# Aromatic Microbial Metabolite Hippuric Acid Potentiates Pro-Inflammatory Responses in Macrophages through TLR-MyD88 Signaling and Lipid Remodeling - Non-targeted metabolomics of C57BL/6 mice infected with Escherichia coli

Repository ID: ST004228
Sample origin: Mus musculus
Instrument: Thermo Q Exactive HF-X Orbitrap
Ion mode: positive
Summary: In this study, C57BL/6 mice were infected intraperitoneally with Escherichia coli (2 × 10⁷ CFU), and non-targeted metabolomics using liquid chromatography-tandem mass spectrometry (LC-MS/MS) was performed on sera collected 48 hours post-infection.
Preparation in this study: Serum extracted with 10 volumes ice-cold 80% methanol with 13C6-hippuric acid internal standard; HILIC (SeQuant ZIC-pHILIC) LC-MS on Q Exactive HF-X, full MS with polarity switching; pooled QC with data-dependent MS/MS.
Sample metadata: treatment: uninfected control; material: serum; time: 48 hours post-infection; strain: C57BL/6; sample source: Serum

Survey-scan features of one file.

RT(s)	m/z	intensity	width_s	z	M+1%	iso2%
107	142.0834	8.2e5	17	-	-	-
107	278.1604	8.1e5	16	-	-	-
107	362.7596	6.2e5	15	-	-	-
107	506.3537	6.1e5	7	-	-	-
107	389.2691	5.3e5	12	-	-	-
107	57.3660	4.5e5	11	-	-	-
107	580.4345	4.2e5	7	-	-	-
107	218.1393	4.2e5	12	-	-	-
108	58.2629	6.3e6	17	-	-	-
108	517.3038	5.7e6	18	-	-	-
108	548.3723	4.0e6	18	-	-	-
108	302.1967	3.4e6	9	-	-	-
108	60.4816	3.4e6	17	-	-	-
108	426.3584	3.2e6	18	1	30	-
108	538.3878	3.2e6	18	1	34	-
108	131.0928	2.4e6	18	-	-	-
108	63.1478	2.4e6	17	-	-	-
108	63.1483	2.2e6	17	-	-	-
108	570.3569	2.2e6	15	-	-	-
108	508.3772	2.1e6	14	1	29	-
108	58.3744	1.7e6	16	-	-	-
108	424.3427	1.7e6	18	1	34	-
108	98.9844	1.3e6	20	-	-	-
108	536.3722	1.2e6	17	1	46	-
108	520.4342	1.1e6	18	-	-	-
108	60.5931	1.0e6	14	-	-	-
108	338.2565	8.2e5	16	-	-	-
108	51.3622	8.0e5	20	-	-	-
108	124.9999	7.8e5	9	-	-	-
108	131.3421	7.7e5	16	-	-	-
108	51.3626	7.6e5	16	-	-	-
108	496.3040	7.6e5	10	-	-	-
108	142.0851	7.1e5	19	-	-	-
108	131.3436	7.1e5	14	-	-	-
108	538.2819	6.6e5	17	-	-	-
108	63.2598	5.4e5	18	-	-	-
108	55.3649	4.7e5	13	-	-	-
108	520.4087	4.6e5	12	-	-	-
108	136.5877	3.8e5	14	-	-	-
108	142.3346	3.6e5	11	-	-	-
108	136.1053	3.5e5	7	-	-	-
109	535.3221	2.6e6	17	-	-	-
109	131.0912	2.5e6	18	-	-	-
109	337.2531	1.9e6	19	-	-	-
109	58.3739	1.9e6	17	-	-	-
109	130.5873	1.8e6	17	-	-	-
109	136.0834	1.4e6	17	-	-	-
109	130.5888	1.3e6	16	-	-	-
109	136.0851	1.2e6	17	-	-	-
109	60.5926	1.1e6	14	-	-	-
109	266.1603	5.8e5	15	-	-	-
109	136.3358	5.0e5	11	-	-	-
109	130.8395	4.7e5	12	-	-	-
109	57.3656	4.1e5	13	-	-	-
109	86.0963	3.7e5	8	-	-	-
110	130.0834	6.2e6	16	-	-	-
110	58.0384	4.4e6	10	-	-	-
110	60.4812	4.0e6	18	-	-	-
110	400.3428	3.9e6	17	1	27	-
110	58.0389	3.3e6	11	-	-	-
110	478.3298	2.3e6	6	1	33	-
110	347.2222	1.6e6	45	1	27	-
110	502.3295	1.4e6	16	-	-	-
110	480.3456	1.1e6	13	-	-	-
110	518.2961	1.0e6	17	-	-	-
110	58.1500	1.0e6	13	-	-	-
110	506.3613	8.4e5	7	-	-	-
110	424.3064	8.4e5	16	-	-	-
110	396.3116	6.4e5	12	-	-	-
110	500.2768	6.3e5	14	-	-	-
110	127.0303	6.0e5	14	-	-	-
110	60.7056	5.6e5	16	-	-	-
110	136.3344	5.5e5	13	-	-	-
110	130.8383	5.3e5	16	-	-	-
110	60.7051	4.9e5	18	-	-	-
110	524.2764	4.7e5	14	-	-	-
111	130.0850	5.7e6	16	-	-	-
111	57.9260	4.9e6	16	-	-	-
111	55.2594	4.7e6	12	-	-	-
111	55.2598	4.1e6	13	-	-	-
111	57.9265	4.1e6	16	-	-	-
111	482.3614	4.0e6	11	1	26	-
111	508.3407	2.4e6	13	-	-	-
111	208.0973	1.8e6	9	-	-	-
111	124.3343	1.8e6	13	-	-	-
111	130.3343	1.7e6	16	-	-	-
111	124.3358	1.6e6	13	-	-	-
111	130.3359	1.5e6	14	-	-	-
111	398.3272	1.0e6	19	-	-	-
111	174.1493	9.0e5	20	-	-	-
111	125.0000	9.0e5	6	-	-	-
111	353.2480	6.9e5	11	-	-	-
111	283.1756	6.4e5	21	-	-	-
111	127.0317	5.5e5	16	-	-	-
111	71.0722	4.7e5	10	-	-	-
111	60.2572	3.0e5	9	-	-	-
111	56.0161	3.0e5	9	-	-	-
113	566.3245	4.8e5	20	-	-	-
113	553.4067	4.2e5	4	-	-	-
113	290.1603	3.2e5	12	-	-	-
114	482.3251	6.1e6	15	1	28	-
114	496.3130	1.9e6	13	-	-	-
114	174.1129	1.2e6	10	-	-	-
114	120.0811	8.8e5	9	-	-	-
114	99.0807	4.0e5	10	-	-	-
115	372.3114	2.3e6	10	1	25	-
115	368.2800	1.5e6	8	-	-	-
115	584.3357	1.3e6	9	-	-	-
115	216.1963	6.9e5	9	-	-	-
115	492.3099	5.6e5	9	-	-	-
115	356.2801	5.4e5	7	-	-	-
115	509.3441	5.0e5	16	-	-	-
115	86.0967	4.6e5	8	-	-	-
115	54.9241	3.0e5	6	-	-	-
116	114.0916	5.9e6	9	-	-	-
116	104.1072	4.2e6	9	-	-	-
116	370.2957	3.4e6	9	-	-	-
116	540.3670	1.9e6	9	1	30	-
116	560.3358	1.2e6	8	-	-	-
116	253.1551	8.3e5	56	-	-	-
116	349.2379	7.8e5	9	-	-	-
116	394.2900	5.4e5	11	-	-	-
116	343.2960	4.4e5	4	-	-	-
116	299.1398	2.6e5	9	-	-	-
117	512.3359	5.1e6	6	1	26	-
117	344.2802	2.4e6	6	-	-	-
117	342.2646	2.1e6	4	-	-	-
117	185.1290	1.5e6	12	-	-	-
117	133.0863	9.2e5	6	-	-	-
117	166.0868	8.8e5	8	-	-	-
117	138.0917	7.6e5	4	-	-	-
117	536.3357	7.1e5	13	-	-	-
117	384.7728	6.2e5	8	-	-	-
117	387.1808	2.8e5	46	-	-	-
118	190.1079	6.2e6	3	1	17	-
118	198.0531	3.8e6	12	-	-	-
118	115.0869	2.0e6	4	-	-	-
118	89.0600	1.7e6	4	-	-	-
118	130.0867	1.5e6	6	-	-	-
118	172.0973	1.4e6	3	-	-	-
118	124.0860	9.1e5	8	-	-	-
118	251.1032	8.3e5	3	-	-	-
118	144.0659	7.7e5	12	-	-	-
118	143.0819	7.5e5	8	-	-	-
118	160.0972	6.0e5	7	-	-	-
118	216.1236	5.8e5	19	-	-	-
118	357.2154	5.5e5	4	-	-	-
118	332.8722	5.3e5	10	-	-	-
118	249.1854	5.0e5	58	-	-	-
118	139.0506	3.8e5	12	-	-	-
118	246.1342	3.8e5	13	-	-	-
118	135.0808	3.7e5	64	-	-	-
118	228.1236	3.0e5	11	-	-	-
119	111.0540	4.5e6	10	-	-	-
119	180.0660	1.6e6	11	-	-	-
119	105.0338	1.3e6	12	-	-	-
119	158.0816	7.5e5	6	-	-	-
119	142.0867	4.0e5	8	-	-	-
119	79.0214	2.8e5	47	-	-	-
120	202.1807	5.7e5	9	-	-	-
120	326.3786	5.7e5	13	-	-	-
120	168.0693	5.2e5	11	-	-	-
120	147.0808	4.4e5	9	-	-	-
120	176.9717	4.3e5	4	-	-	-
120	128.0710	3.9e5	6	-	-	-
120	363.2171	3.0e5	40	-	-	-
120	257.1856	2.6e5	11	-	-	-
120	130.0502	2.4e5	28	-	-	-
122	224.1286	3.3e6	15	-	-	-
122	338.3422	1.6e6	40	-	-	-
122	53.0231	1.3e6	13	-	-	-
122	53.0235	1.1e6	15	-	-	-
122	369.3521	9.5e5	8	1	21	-
122	234.0776	9.0e5	13	-	-	-
122	213.0953	7.9e5	12	-	-	-
122	112.0872	7.0e5	13	-	-	-
122	423.1837	3.1e5	9	-	-	-
122	58.0650	2.7e5	7	-	-	-
123	88.0760	3.7e6	27	-	-	-
123	315.1590	7.5e5	10	-	-	-
123	90.0916	5.2e5	35	-	-	-
123	213.0927	4.6e5	11	-	-	-
123	111.0668	4.4e5	9	-	-	-
123	222.1129	4.4e5	18	-	-	-
123	125.1077	3.8e5	9	-	-	-
123	155.1295	3.2e5	11	-	-	-
123	120.0661	2.4e5	17	-	-	-
123	87.0556	2.3e5	10	-	-	-
123	99.0556	2.3e5	9	-	-	-
124	59.0607	1.9e6	169	-	-	-
124	74.0602	3.9e5	39	-	-	-
124	212.1033	3.7e5	13	-	-	-
124	148.0972	3.6e5	10	-	-	-
124	462.1475	3.3e5	17	-	-	-
124	102.0665	3.0e5	24	-	-	-
124	85.0763	3.0e5	13	-	-	-
124	129.0662	2.5e5	21	-	-	-
125	212.0897	1.1e6	12	-	-	-
125	126.0553	3.4e5	20	-	-	-
125	574.3181	2.7e5	21	-	-	-
